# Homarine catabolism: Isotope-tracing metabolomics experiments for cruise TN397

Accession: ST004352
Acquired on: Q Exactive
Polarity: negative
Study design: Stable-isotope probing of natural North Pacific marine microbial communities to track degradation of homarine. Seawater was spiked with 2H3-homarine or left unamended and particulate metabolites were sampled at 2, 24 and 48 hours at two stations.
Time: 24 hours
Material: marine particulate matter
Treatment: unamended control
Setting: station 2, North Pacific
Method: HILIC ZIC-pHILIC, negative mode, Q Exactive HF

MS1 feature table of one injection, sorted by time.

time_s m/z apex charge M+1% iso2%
116 173.118 1.4e5 - - -
116 141.019 7.9e4 - - -
116 113.060 7.1e4 - - -
116 167.020 7.0e4 - - -
117 245.103 1.4e5 - - -
117 143.071 1.1e5 - - -
117 84.044 9.7e4 - - -
117 94.004 8.2e4 - - -
117 357.215 6.5e4 - - -
117 110.071 5.9e4 - - -
117 150.030 5.5e4 - - -
118 100.003 4.6e4 - - -
119 227.140 5.9e4 - - -
120 65.997 3.1e5 - - -
120 76.003 1.2e5 - - -
120 79.029 1.2e5 - - -
120 216.089 1.1e5 - - -
120 229.084 5.0e4 - - -
120 228.070 4.8e4 - - -
121 150.066 4.7e5 - - -
121 173.083 2.2e5 - - -
121 123.067 1.7e5 - - -
121 213.089 1.3e5 - - -
121 109.051 8.4e4 - - -
121 126.066 4.6e4 - - -
122 122.035 5.2e5 - - -
122 147.067 5.0e5 1 12 -
122 171.067 5.0e5 - - -
122 157.051 4.9e5 - - -
122 159.067 4.5e5 - - -
122 96.056 4.1e5 - - -
122 90.009 4.0e5 - - -
122 93.008 3.5e5 - - -
122 172.062 2.9e5 - - -
122 162.067 2.8e5 - - -
122 144.056 2.8e5 - - -
122 134.071 2.6e5 - - -
122 177.078 2.5e5 - - -
122 135.067 2.5e5 - - -
122 189.078 2.5e5 - - -
122 89.013 2.4e5 - - -
122 115.039 2.0e5 - - -
122 198.078 1.9e5 - - -
122 160.051 1.8e5 - - -
122 135.030 1.3e5 - - -
122 184.062 1.2e5 - - -
122 158.047 1.2e5 - - -
122 146.035 1.2e5 - - -
122 142.040 1.1e5 - - -
122 156.056 1.1e5 - - -
122 158.072 1.0e5 - - -
122 228.089 1.0e5 - - -
122 143.035 8.4e4 - - -
122 196.062 8.2e4 - - -
122 149.082 8.0e4 - - -
122 176.094 7.7e4 - - -
122 230.105 6.7e4 - - -
122 179.093 6.5e4 - - -
122 176.057 5.8e4 - - -
122 193.073 5.1e4 - - -
122 154.061 5.0e4 - - -
122 218.105 4.7e4 - - -
122 137.071 4.7e4 - - -
122 242.105 4.5e4 - - -
123 199.061 2.3e5 - - -
123 161.083 1.6e5 - - -
123 148.062 1.3e5 - - -
123 190.073 1.2e5 - - -
123 179.034 1.1e5 - - -
123 164.082 1.0e5 - - -
123 175.002 9.3e4 - - -
123 139.937 8.9e4 - - -
123 169.086 8.5e4 - - -
123 407.157 7.6e4 - - -
123 179.057 7.1e4 - - -
123 91.039 6.2e4 - - -
124 61.002 3.0e5 - - -
124 162.902 1.4e5 - - -
124 235.109 1.4e5 - - -
124 174.078 1.3e5 - - -
124 191.093 8.4e4 - - -
124 204.089 7.9e4 - - -
124 178.062 4.8e4 - - -
124 112.984 4.5e4 - - -
125 164.899 9.3e4 - - -
125 164.046 8.1e4 - - -
125 178.073 7.1e4 - - -
125 159.030 6.7e4 - - -
125 112.014 4.9e4 - - -
125 164.057 4.8e4 - - -
125 147.056 4.7e4 - - -
126 135.067 1.7e5 - - -
126 256.236 1.7e5 - - -
126 201.089 5.8e4 - - -
126 151.051 4.8e4 - - -
126 98.035 1.1e5 - - -
126 151.039 8.5e4 - - -
127 193.108 2.0e5 - - -
127 114.935 7.6e4 - - -
128 126.030 6.6e4 - - -
128 227.057 5.5e4 - - -
129 96.969 4.1e5 - - -
129 115.029 9.5e4 - - -
129 105.055 7.9e4 - - -
129 156.996 7.7e4 - - -
129 239.106 7.3e4 - - -
129 113.023 6.3e4 - - -
129 227.105 6.0e4 - - -
129 222.970 5.3e4 - - -
129 124.041 4.8e4 - - -
131 122.035 4.3e5 - - -
131 76.987 4.1e5 - - -
131 201.124 3.9e5 - - -
131 104.024 2.0e5 - - -
131 117.020 1.1e5 - - -
131 239.140 7.6e4 - - -
131 211.074 7.2e4 - - -
131 137.054 5.7e4 - - -
131 189.089 5.7e4 - - -
131 127.039 4.9e4 - - -
132 125.071 6.3e4 - - -
132 238.128 5.8e4 - - -
133 93.018 2.2e5 - - -
133 283.119 1.1e5 - - -
133 152.986 8.6e4 - - -
133 314.085 6.7e4 - - -
133 141.055 5.6e4 - - -
134 74.990 5.1e5 - - -
134 92.021 4.3e5 - - -
134 186.078 3.8e5 - - -
134 208.110 3.7e5 2 32 -
134 159.102 1.2e5 - - -
134 119.035 1.1e5 - - -
134 190.054 9.7e4 - - -
134 189.018 9.7e4 - - -
134 199.073 8.2e4 - - -
134 174.067 8.1e4 - - -
134 147.030 6.9e4 - - -
134 226.982 4.6e4 - - -
135 225.161 1.4e5 - - -
135 202.073 1.2e5 - - -
135 94.040 1.2e5 - - -
135 218.068 8.0e4 - - -
135 417.229 7.8e4 - - -
135 112.039 7.3e4 - - -
135 279.135 6.5e4 - - -
135 212.235 6.4e4 - - -
135 221.155 6.2e4 - - -
135 249.178 6.0e4 - - -
135 101.035 5.6e4 - - -
135 106.097 5.0e4 - - -
135 115.014 4.4e4 - - -
135 265.130 4.8e5 - - -
135 111.008 2.2e5 - - -
135 173.045 2.0e5 - - -
135 135.067 2.0e5 - - -
135 248.767 8.9e4 - - -
135 211.913 7.1e4 - - -
135 93.020 5.7e4 - - -
135 105.982 5.5e4 - - -
135 207.102 5.3e4 - - -
136 231.135 3.0e5 - - -
136 187.061 3.0e5 - - -
136 117.055 2.4e5 - - -
136 101.023 1.9e5 - - -
136 99.044 1.9e5 - - -
136 201.077 1.5e5 - - -
136 365.146 1.5e5 - - -
136 219.081 1.5e5 - - -
136 245.067 1.2e5 - - -
136 183.067 1.0e5 - - -
136 221.093 9.5e4 - - -
136 139.050 9.2e4 - - -
136 80.024 9.1e4 - - -
136 187.073 6.9e4 - - -
136 157.011 6.3e4 - - -
136 203.056 6.3e4 - - -
136 335.135 5.7e4 - - -
136 249.183 5.3e4 - - -
136 132.019 5.3e4 - - -
136 180.077 5.2e4 - - -
137 357.062 5.3e5 - - -
137 187.108 5.1e5 - - -
137 129.055 4.7e5 - - -
137 217.119 4.7e5 - - -
137 99.008 3.4e5 - - -
137 119.016 3.4e5 - - -
137 258.146 3.0e5 - - -
137 127.003 2.6e5 - - -
137 143.034 2.6e5 - - -
137 186.113 2.5e5 - - -
137 288.157 1.8e5 - - -
137 251.104 1.7e5 - - -
137 185.045 1.1e5 - - -
137 113.023 9.5e4 - - -
137 111.044 8.1e4 - - -
137 153.019 5.9e4 - - -
137 125.023 5.0e4 - - -
137 228.070 4.9e4 - - -
137 278.115 4.8e4 - - -
138 215.056 1.1e5 - - -
138 131.070 7.7e4 - - -
138 191.057 4.9e4 - - -
138 200.057 4.9e4 - - -
139 96.969 3.8e5 - - -
139 137.035 2.3e5 - - -
139 93.045 1.2e5 - - -
139 244.131 6.5e4 - - -
139 141.019 5.7e4 - - -
139 99.055 5.7e4 - - -
139 139.062 5.5e4 - - -
141 214.080 9.4e4 - - -
141 179.057 5.9e4 - - -
141 165.055 4.7e4 - - -
141 176.082 4.5e4 - - -
142 213.088 5.5e4 - - -
143 134.046 2.1e5 - - -
144 112.014 4.4e4 - - -
145 134.059 6.1e4 - - -
145 100.003 5.2e4 - - -
145 146.054 5.0e4 - - -
145 169.098 2.5e5 - - -
146 228.089 5.1e4 - - -
147 154.998 6.6e4 - - -
147 61.037 6.4e4 - - -
149 134.894 4.5e4 - - -
150 214.081 1.0e5 - - -
151 115.014 5.3e4 - - -
152 113.023 5.1e4 - - -
155 146.965 4.8e4 - - -
156 61.017 3.9e5 - - -
156 239.140 8.6e4 - - -
156 213.089 7.5e4 - - -
156 116.933 6.5e4 - - -
156 227.202 4.4e4 - - -
157 102.055 2.4e5 - - -
158 114.935 1.2e5 - - -
158 136.948 4.9e4 - - -
160 101.035 5.9e4 - - -
162 96.969 3.3e5 - - -
162 191.057 5.0e4 - - -
164 61.043 5.7e4 - - -
165 117.020 7.4e4 - - -
165 169.051 6.9e4 - - -
165 203.093 6.6e4 - - -
165 96.044 6.4e4 - - -
165 147.030 6.2e4 - - -
165 201.089 5.2e4 - - -
165 119.048 4.6e4 - - -
166 213.089 9.4e4 - - -
166 121.059 6.6e4 - - -
166 249.178 5.5e4 - - -
167 149.082 8.3e4 - - -
167 187.073 7.4e4 - - -
167 150.030 6.4e4 - - -
167 211.074 5.3e4 - - -
167 137.071 5.3e4 - - -
167 123.030 5.0e4 - - -
167 158.035 4.6e4 - - -
168 117.045 8.1e4 - - -
168 83.043 7.1e4 - - -
168 188.057 6.8e4 - - -
168 228.089 5.6e4 - - -
168 196.063 5.5e4 - - -
169 76.987 4.7e5 - - -
169 90.009 3.8e5 - - -
169 78.918 4.5e4 - - -
170 110.071 5.4e4 - - -
171 243.100 5.3e4 - - -
171 179.057 5.3e4 - - -
172 119.016 5.6e4 - - -
172 151.039 4.8e4 - - -
173 140.046 6.6e4 - - -
173 80.024 5.8e4 - - -
174 61.001 3.3e5 - - -
174 122.071 1.0e5 - - -
174 174.067 7.7e4 - - -
174 201.089 6.1e4 - - -
174 178.073 5.6e4 - - -
175 176.082 4.9e4 - - -
176 160.062 1.3e5 - - -
176 115.029 8.1e4 - - -
176 93.019 5.4e4 - - -
176 112.014 5.0e4 - - -
176 189.089 4.8e4 - - -
176 61.970 4.6e4 - - -
177 96.969 4.3e5 - - -
177 210.059 1.7e5 - - -
177 248.767 7.2e4 - - -
177 211.912 6.8e4 - - -
177 187.108 5.9e4 - - -
177 91.039 5.4e4 - - -
177 143.035 5.0e4 - - -
177 61.017 4.4e5 - - -
177 117.020 1.1e5 - - -
177 68.024 7.8e4 - - -
177 230.105 6.0e4 - - -
177 147.056 5.4e4 - - -
179 146.054 8.5e4 - - -
179 164.046 6.2e4 - - -
180 136.948 6.2e4 - - -
180 93.028 5.6e4 - - -
181 241.084 5.2e4 - - -
182 233.067 2.3e5 - - -
182 61.027 1.2e5 - - -
182 146.965 4.7e4 - - -
182 134.894 4.6e4 - - -
183 238.128 5.8e4 - - -
184 214.081 1.1e5 - - -
184 116.933 5.5e4 - - -
185 289.093 1.1e5 - - -
185 117.019 8.1e4 - - -
185 213.089 6.8e4 - - -
185 61.043 6.6e4 - - -
186 235.121 9.8e4 - - -
186 203.093 5.5e4 - - -
187 293.176 7.3e4 - - -
188 93.000 4.4e4 - - -
188 284.268 1.4e5 - - -
188 251.104 6.3e4 - - -
188 226.971 4.9e4 - - -
189 336.328 9.7e4 - - -
189 178.027 5.8e4 - - -
189 147.030 5.4e4 - - -
190 194.910 1.1e5 - - -
191 111.008 6.0e4 - - -
192 125.035 3.9e5 - - -
193 61.002 2.8e5 - - -
193 192.913 1.3e5 - - -
193 115.050 8.2e4 - - -
193 117.020 5.9e4 - - -
194 160.972 7.9e4 - - -
195 99.019 2.3e5 - - -
195 203.093 5.9e4 - - -
196 76.987 3.6e5 - - -
196 85.003 4.5e4 - - -
198 124.051 4.0e5 - - -
198 76.969 3.5e5 - - -
198 110.975 1.5e5 - - -
198 123.019 8.2e4 - - -
198 125.071 5.9e4 - - -
198 199.170 5.7e4 - - -
198 211.074 5.6e4 - - -
199 127.050 1.2e5 - - -
199 213.089 9.9e4 - - -
199 146.046 7.0e4 - - -
199 171.138 6.3e4 - - -
199 78.918 5.8e4 - - -
199 311.169 5.6e4 - - -
199 176.057 5.3e4 - - -
199 105.982 4.7e4 - - -
199 143.071 4.6e4 - - -
199 248.766 1.3e5 - - -
199 211.912 7.1e4 - - -
199 101.035 6.5e4 - - -
199 143.035 5.3e4 - - -
199 228.070 4.8e4 - - -
201 119.024 1.1e5 - - -
201 191.093 1.1e5 - - -
201 249.178 6.5e4 - - -
201 226.967 5.1e4 - - -
202 69.008 3.1e5 - - -
202 84.019 2.4e5 - - -
202 84.950 1.8e5 - - -
202 161.046 1.8e5 - - -
202 94.040 1.7e5 - - -
202 98.035 1.7e5 - - -
202 96.008 1.5e5 - - -
202 152.046 1.4e5 - - -
202 165.078 1.3e5 - - -
202 137.046 1.3e5 - - -
202 117.020 1.2e5 - - -
202 122.071 1.2e5 - - -
202 164.046 1.1e5 - - -
202 174.067 9.2e4 - - -
202 210.078 8.9e4 - - -
202 126.066 8.8e4 - - -
202 199.073 8.8e4 - - -
202 110.024 8.4e4 - - -
202 80.024 8.4e4 - - -
202 188.057 8.4e4 - - -
202 217.119 8.2e4 - - -
202 96.019 8.2e4 - - -
202 68.024 8.0e4 - - -
202 155.035 7.7e4 - - -
202 178.073 7.5e4 - - -
202 112.039 7.4e4 - - -
202 149.082 7.2e4 - - -
202 128.034 6.6e4 - - -
202 200.057 6.6e4 - - -
202 147.030 6.5e4 - - -
202 117.045 6.5e4 - - -
202 473.283 4.6e4 - - -
203 154.087 1.3e5 - - -
203 187.108 6.9e4 - - -
204 82.953 4.3e5 - - -
204 157.011 4.7e4 - - -
205 249.970 2.2e5 - - -
205 183.067 9.2e4 - - -
205 121.059 8.3e4 - - -
